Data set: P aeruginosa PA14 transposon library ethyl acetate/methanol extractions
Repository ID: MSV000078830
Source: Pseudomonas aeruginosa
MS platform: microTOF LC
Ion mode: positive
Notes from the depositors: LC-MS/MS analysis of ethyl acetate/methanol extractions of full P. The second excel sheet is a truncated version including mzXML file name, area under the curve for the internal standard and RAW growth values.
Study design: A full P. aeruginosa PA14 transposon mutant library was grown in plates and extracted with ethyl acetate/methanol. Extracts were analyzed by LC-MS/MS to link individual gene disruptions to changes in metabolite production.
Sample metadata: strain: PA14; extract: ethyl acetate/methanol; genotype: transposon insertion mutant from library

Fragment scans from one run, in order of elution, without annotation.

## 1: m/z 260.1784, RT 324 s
175.0643	999
188.0757	326
147.0674	288
176.0729	125
146.0601	98
148.0726	89
189.0751	87
186.0501	69
152.9546	65
187.0600	62
206.1166	54
258.1649	45

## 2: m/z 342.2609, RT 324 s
159.0703	999
324.2389	776
184.0732	592
174.0860	514
244.1358	427
289.1847	349
258.1445	339
226.1165	320
81.0730	310
91.0556	310
175.0586	310
179.0490	301
340.2335	301
186.0945	272
195.1215	272
239.1225	272
173.0867	262
199.1040	262

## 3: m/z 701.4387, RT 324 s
409.2926	999
315.1042	299
555.3445	154
333.1165	147
503.2471	132
531.2715	103
239.1573	98
548.7568	98
314.9799	87
211.1312	71
495.3271	71
410.2962	69
413.1691	69
163.0726	67
357.1930	67
187.0513	60
349.1634	60
427.2800	60

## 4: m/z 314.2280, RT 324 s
188.0706	999
174.0608	863
176.0693	809
146.0592	748
175.0667	693
260.0630	469
312.2236	387
170.0967	360
147.0714	326
161.0441	279
221.1506	238
86.0835	231
131.0726	224
167.0441	224
143.0767	218
185.0818	218
269.2080	211
186.0721	204

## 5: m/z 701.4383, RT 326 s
409.2912	999
315.1042	876
503.2461	374
555.3472	373
333.1176	325
504.2466	174
357.1892	144
211.1299	143
531.2774	135
212.1353	134
316.1076	106
169.0518	103
410.2925	103
176.9994	93
317.1270	92
556.3481	82
239.1603	79
391.0932	76

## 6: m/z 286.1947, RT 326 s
175.0655	999
186.0542	644
284.3311	410
188.0749	235
184.0731	201
146.0571	156
174.0563	129
187.0544	98
129.0518	96
158.9800	89
210.1380	89
148.0751	84
211.2079	84
202.0826	79
197.0941	74
189.1150	72
200.0661	72
176.0684	69

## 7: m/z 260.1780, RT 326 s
175.0632	999
147.0712	288
176.0679	172
186.0500	150
159.0603	119
146.0577	113
187.0599	106
79.0881	97
134.0593	97
104.0480	94
227.0951	91
258.1447	78
258.3082	72

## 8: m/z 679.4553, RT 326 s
153.1294	999
171.1392	901
181.1590	878
199.1706	725
163.1493	565
135.1183	320
85.0282	245
239.0889	212
293.1197	162
257.1043	103
275.1148	103
95.0891	102
182.1633	102
154.1304	99
200.1753	95
125.0947	90
111.0471	89
369.2998	89

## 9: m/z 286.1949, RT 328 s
186.0555	999
175.0654	871
284.3323	462
188.0728	309
187.0622	183
146.0649	171
200.0697	161
176.0714	158
202.0890	141
180.0648	95
174.0583	93
173.0829	88
237.0662	83
199.1030	80
159.0760	78
160.0421	75
107.0532	73
212.1194	73

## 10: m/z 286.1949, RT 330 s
186.0572	999
175.0652	856
284.3346	507
147.0684	272
188.0690	224
202.0858	172
146.0634	135
185.0860	124
200.0758	107
154.0678	105
230.1112	87
186.1541	81
215.0787	81
159.0711	70
174.0605	68
118.0691	65
214.0890	61
189.0832	52

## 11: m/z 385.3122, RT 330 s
324.3302	999
153.1277	216
105.0711	201
325.3375	172
198.1062	139
271.2192	135
147.0993	110
270.2229	102
115.0586	99
137.1318	99
237.1156	99
383.4075	99
119.0890	95
286.2115	91
67.0575	88
163.1456	88
287.1491	88
347.2478	88

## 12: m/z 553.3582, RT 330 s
357.1862	999
407.2828	853
211.1330	510
408.2808	432
551.3569	250
224.0125	245
203.0893	161
285.0262	161
147.0838	156
239.0870	151
359.1786	151
383.2079	151
509.0956	151
325.2311	146
301.0974	140
187.0596	135
212.1382	135
237.1352	135

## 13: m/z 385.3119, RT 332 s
324.3269	999
325.3318	222
153.1295	142
95.0872	94
280.3222	71
298.1961	69
189.0791	65
169.0187	63
94.0725	59
109.1077	56
135.1168	52
181.1533	42
306.1401	42
107.0866	40
324.2122	40
346.2514	40
382.2774	35

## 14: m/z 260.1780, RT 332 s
175.0642	999
128.0618	270
104.0545	262
146.0638	254
176.0648	254
188.0638	238
199.1126	238
162.0567	230
189.0840	198
148.0752	190
192.0884	174
183.0628	166
233.0798	159
258.1649	151

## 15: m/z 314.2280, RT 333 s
175.0643	999
188.0678	554
153.0097	327
201.0746	319
192.0708	311
158.0572	294
202.0917	285
186.0541	277
199.0497	277
147.0686	260
297.3382	235
185.0776	227
312.2032	227
127.0109	218
312.3609	218
109.1010	210
214.0987	201
296.2621	201

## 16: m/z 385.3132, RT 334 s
324.3242	999
325.3366	363
111.1139	71
186.0149	69
159.1164	61
142.1250	57
326.3289	57
382.3473	57
181.1615	54
93.0674	48
161.1489	48
322.2950	44
326.2088	44
327.3337	34

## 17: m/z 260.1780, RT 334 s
175.0672	999
146.0575	926
188.0733	475
158.0649	451
147.0597	402
186.0671	353
105.0318	341
118.0690	317
258.1577	317
216.0612	256
176.0644	219

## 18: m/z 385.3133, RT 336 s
324.3274	999
325.3397	190
326.3354	109
161.1327	91
181.1528	67
95.0862	66
154.1359	62
158.0969	54
81.0670	48
153.1235	48
93.0674	46
179.1339	46
382.3426	46
135.1165	43
171.1442	37
368.3443	37
383.3449	37
273.0802	35

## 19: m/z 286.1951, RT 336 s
186.0563	999
175.0643	467
188.0705	417
284.3338	270
187.0607	178
202.0822	147
200.0847	136
230.1111	136
189.0787	103
201.0861	103
156.0997	97
176.0591	97
191.1968	92
146.0531	89
172.0815	83
147.0683	81
148.0826	81
159.0712	75

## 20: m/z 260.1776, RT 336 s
188.0710	999
175.0615	791
147.0709	604
155.0900	428
186.0532	428
146.0631	351

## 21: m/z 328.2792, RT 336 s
326.2470	999
185.0841	267
159.0702	222
184.0746	162
172.0789	136
198.0972	88
186.2236	77
221.0988	66
135.1165	61
153.1277	61
173.0805	55
167.0025	51
217.1775	51
158.0568	48
190.0440	48
255.1215	45
271.0590	45
289.1263	45

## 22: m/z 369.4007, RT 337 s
324.3260	999
325.3299	251
323.0391	76
225.2255	69
360.7263	64
197.0847	62
217.1024	62
326.2087	62
283.2640	59
270.1494	54
351.2261	54
228.1236	45

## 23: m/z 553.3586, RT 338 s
211.1297	999
407.2763	764
357.1920	757
408.2849	373
409.2861	296
163.1454	242
169.0495	238
313.0929	204
358.1932	204
239.1643	177
406.0602	150
347.2357	146
465.2549	142
187.0595	134
240.1678	127
392.7112	119
311.2572	111
389.2704	108

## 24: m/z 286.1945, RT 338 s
175.0630	999
186.0573	856
188.0690	447
284.3328	444
189.0787	232
187.0601	183
202.0942	173
146.0637	170
162.0564	134
172.0731	134
174.0563	104
231.1274	101
176.0674	98
185.0859	98
230.1207	91
184.0813	88
284.1658	88
198.0917	85

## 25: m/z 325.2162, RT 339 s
185.0829	999
184.0726	547
159.0679	541
199.1032	297
85.0280	220
153.0591	214
245.1121	214
172.0792	208
260.2166	172
183.0710	155
146.0497	149
198.0972	143
258.1746	143

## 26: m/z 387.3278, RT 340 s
324.3287	999
325.3285	387
326.3395	79
384.3436	70
206.1250	62
153.1275	54
81.0727	50
107.0928	50
199.0981	44
314.2440	42
177.0498	39
267.2782	33

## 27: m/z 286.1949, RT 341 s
186.0550	999
175.0670	497
188.0709	406
284.3242	182
200.0778	112
192.0702	84
147.0527	82
158.0567	71
187.0626	69
270.1871	69
210.0880	65
202.0792	63
146.0591	61
216.0891	56
160.0744	50
204.1441	50
272.9115	50
201.0866	48

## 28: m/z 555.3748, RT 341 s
357.1869	999
409.2908	870
211.1290	651
553.3330	561
385.2231	550
169.0448	483
408.2862	410
239.1647	398
410.2873	359
237.1447	292
423.2040	241
187.0644	196
227.1329	185
407.2678	185
160.0825	174
182.0804	163
352.1103	163
424.2012	163

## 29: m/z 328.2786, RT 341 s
326.2465	999
185.0849	243
184.0791	176
172.0751	172
159.0700	159
186.0890	112
160.0761	110
326.3717	89
168.0914	50
198.0880	49
227.0945	47
202.1092	42
169.0904	39
172.9688	38
183.0708	38
229.1058	38
226.1254	37
158.0487	35

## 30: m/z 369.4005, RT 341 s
324.3264	999
325.3273	198
310.3098	89
177.1601	86
107.0796	66
143.1601	57
326.3466	43
339.1120	43
354.3024	43

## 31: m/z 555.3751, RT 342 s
409.2873	999
357.1878	885
211.1309	511
239.1561	206
410.2860	166
385.2206	152
270.1810	141
386.2293	114
300.0806	92
339.1006	92
412.2230	92
479.3143	92
109.1008	90
170.0558	87
217.1025	87
266.1520	87
276.1858	81
537.3484	81

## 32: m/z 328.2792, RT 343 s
326.2445	999
159.0683	648
172.0749	470
185.0853	341
184.0770	233
173.0842	97
186.0860	95
326.3686	79
242.1475	71
198.0972	65
200.1209	60
168.0782	56
183.0797	55
315.8283	55
212.1024	51
203.0257	49
255.1216	49
160.0780	46

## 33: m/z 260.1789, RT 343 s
175.0627	999
188.0703	350
176.0676	197
258.1504	173
159.0601	149
146.0627	129
185.0773	125
171.1214	117
231.9519	113
217.1494	109
71.0129	93
230.1982	89
246.1612	89
147.0648	60

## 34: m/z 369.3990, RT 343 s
324.3215	999
325.3240	70
123.9619	63
324.1285	49
324.2203	49
95.0889	47
326.3240	45
326.4046	45
367.3299	45
251.2069	43
142.1630	41
311.3136	37

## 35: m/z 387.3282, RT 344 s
324.3267	999
325.3280	420
163.1489	129
182.1670	115
153.1217	69
97.0681	55
83.0882	53
85.1047	52
220.1848	52
107.0889	50
121.1468	49
168.0671	49
112.0837	47
272.1653	44
384.3573	44
84.0846	42
240.0894	42
105.0713	41

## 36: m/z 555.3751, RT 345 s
409.2909	999
357.1866	863
211.1312	757
313.1018	395
239.1611	322
410.3018	299
451.2435	196
212.1354	193
385.2100	176
256.1310	156
187.0600	146
412.7675	146
553.3203	146
383.2210	139
358.2073	129
169.0497	126
221.1445	113
263.1145	110

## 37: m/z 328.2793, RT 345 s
326.2464	999
159.0701	548
172.0759	335
184.0818	320
186.0913	254
185.0516	188
147.0300	183
168.0837	178
326.3798	162
203.1169	142
226.0878	142
142.9928	137
185.1384	137
175.0629	127
192.0355	127
197.0583	127
121.0977	122
173.0867	122

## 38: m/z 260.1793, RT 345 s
175.0637	999
188.0746	442
147.0624	385
133.0650	195
244.1656	144
258.1508	132
203.1351	126
245.1779	109

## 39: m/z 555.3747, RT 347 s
409.2900	999
357.1881	600
211.1325	597
410.2916	360
385.2199	275
187.0599	209
425.2137	146
411.2061	138
481.2846	124
239.1571	105
270.1814	96
510.7947	96
240.1781	94
301.0977	94
169.0518	91
299.1102	88
216.0991	80
358.1955	77

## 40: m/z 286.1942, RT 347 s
175.0646	999
186.0559	887
188.0722	305
200.0761	237
146.0627	201
176.0679	120
132.0449	91
284.3303	89
198.1334	76
95.0829	63
159.0603	60
187.0686	57
226.1739	57
202.0912	52
147.0686	50

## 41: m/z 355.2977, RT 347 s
172.0743	999
186.0930	395
353.2649	294
275.0434	198
128.1050	192
167.0687	192
133.0722	176
187.0947	171
352.2633	171
243.1706	155
313.1499	144
257.1826	139
258.1817	139
173.0950	128
214.1172	128
215.1351	128
270.2547	112
331.2247	112

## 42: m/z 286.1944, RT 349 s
186.0567	999
175.0617	588
188.0757	348
146.0610	281
174.0607	236
187.0578	200
200.0710	186
161.0520	158
189.0842	155
129.0735	134
177.0672	109
147.0685	102
157.0889	88
202.0878	84
203.0895	84
214.1183	84
162.0485	67
284.3382	67

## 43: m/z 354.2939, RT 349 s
172.0751	999
159.0697	370
352.2663	255
186.0847	189
198.0914	166
175.1556	141
134.1035	126
242.1577	100
205.0380	85
352.4341	81
199.0495	74
214.1358	70

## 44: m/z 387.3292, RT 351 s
324.3310	999
325.3323	521
163.1478	295
135.1234	175
199.1685	169
153.1336	120
171.1382	90
181.1577	87
274.9797	77
278.0216	75
107.0840	73
154.1312	63
212.1537	63
69.0714	57
121.1013	57
251.1364	57
95.0918	53
384.3694	51

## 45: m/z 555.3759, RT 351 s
409.2944	999
357.1931	891
211.1326	768
410.2958	382
385.2193	292
169.0504	276
239.1632	217
358.1933	196
340.3210	96
386.2314	91
411.2953	86
212.1326	83
187.0597	68
502.5876	55
245.1098	53
467.2786	52
297.2169	50
391.2856	50

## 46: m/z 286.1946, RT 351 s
175.0625	999
186.0549	584
188.0660	348
187.0611	252
201.0779	216
176.0662	202
146.0601	183
200.0815	156
175.1317	136
192.0706	123
110.0817	116
133.0574	103
148.0750	103
81.0729	96
202.0929	93
159.0844	80
284.1554	80
230.1983	76

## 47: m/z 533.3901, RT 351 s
153.1299	999
181.1588	936
171.1378	578
163.1497	572
135.1176	535
199.1717	311
182.1625	162
107.0868	150
164.1529	137
172.1421	108
154.1333	99
97.0683	95
95.0835	83
111.0916	82
123.1190	74
121.1046	70
214.1078	61
94.0786	55

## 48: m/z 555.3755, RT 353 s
409.2973	999
211.1305	753
357.1877	699
358.1885	354
123.1188	345
239.1586	286
287.1823	187
492.3514	187
385.2191	182
187.0595	177
410.2873	167
553.3189	153
227.0947	143
386.2206	143
273.1960	138
340.3293	138
354.3267	133
283.2578	128

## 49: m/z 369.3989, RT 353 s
324.3277	999
325.3304	264
326.3227	201
349.2578	81
86.0951	72
366.2798	69
186.1279	67
81.0728	60
283.1782	58
202.1728	55
211.0871	55
172.0982	53
138.1337	44
170.9962	44
338.3497	44

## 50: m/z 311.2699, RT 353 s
303.1886	999
296.3356	678
202.0912	459
175.0625	344
199.0672	333
281.2187	333
160.9709	321
160.0826	310
250.1774	310
186.0633	287
188.1071	264
182.0719	253
212.0699	253
250.0867	230
267.1094	230
211.1519	218
309.3260	218

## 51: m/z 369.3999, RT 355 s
324.3210	999
325.3266	553
137.1391	120
326.3310	112
188.0720	90
354.3144	72
367.2439	66
324.1176	53
354.1705	53
324.7645	37

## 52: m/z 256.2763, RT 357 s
88.0758	999
69.0766	729
74.0580	729
93.0613	645
171.0547	625
98.1083	562
186.0584	562
83.0880	541
97.1008	521
183.0710	458
212.1349	437
102.0937	396

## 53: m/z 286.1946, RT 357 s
186.0556	999
175.0636	471
146.0599	201
188.0760	183
202.0914	175
158.0569	141
187.0596	126
169.0847	94
176.0637	94
174.0521	92
161.0438	89
189.0847	89
198.0883	78
184.0815	76
159.0601	71
241.1072	71
147.0724	68
200.0758	58

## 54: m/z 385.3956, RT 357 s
324.3284	999
325.3298	316
97.0631	98
179.1340	62
326.3282	57
115.0791	45
212.1164	45
382.3575	45
322.8102	43
339.3355	43
365.2317	40

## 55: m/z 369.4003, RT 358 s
324.3268	999
325.3271	168
366.3167	110
162.0564	79
211.0687	77
326.3043	67
323.1882	57
350.3786	53
300.2684	50
233.0891	48
367.2688	48

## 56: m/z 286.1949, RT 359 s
186.0562	999
175.0626	731
188.0665	430
147.0681	265
198.0969	198
187.0593	148
176.0661	86
202.0910	86
133.0497	84
156.0756	84
172.0703	81
189.0784	75
243.2394	73
215.1063	70
146.0657	61
200.0664	59
277.1819	59
272.1537	56

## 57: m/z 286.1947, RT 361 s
186.0546	999
175.0640	744
188.0721	637
202.0849	206
174.0576	201
132.0810	193
214.0884	193
142.0563	136
200.0663	136
147.0680	132
148.0711	132
162.0560	127
176.0735	115
184.0810	115
187.0537	111
284.2142	103
160.0823	99
201.0812	90

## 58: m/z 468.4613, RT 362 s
368.3520	999
311.2981	530
313.2727	329
328.3152	225
369.3645	195
102.0934	180
370.3596	122
433.0949	104
329.3121	94
172.1229	91
466.4370	91
354.3620	85
103.0940	82
241.2155	82
375.2382	82
86.0654	79
461.5492	79
397.2707	64

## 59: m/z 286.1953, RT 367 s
186.0576	999
175.0647	881
188.0669	281
146.0594	248
176.0647	192
147.0721	174
201.0812	159
158.0615	144
97.1007	137
173.0778	137
235.1369	126
200.0800	122
243.2197	118
174.0586	115
189.0786	107
153.0724	104
144.0538	100
202.0834	93

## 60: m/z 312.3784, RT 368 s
161.0517	999
188.0662	932
83.0763	616
147.0605	550
163.1454	550
137.1316	516
148.9992	500
186.0495	483
175.0624	466
215.1065	466
192.0702	450
270.1807	450
123.9618	433
187.0681	416
170.0889	400
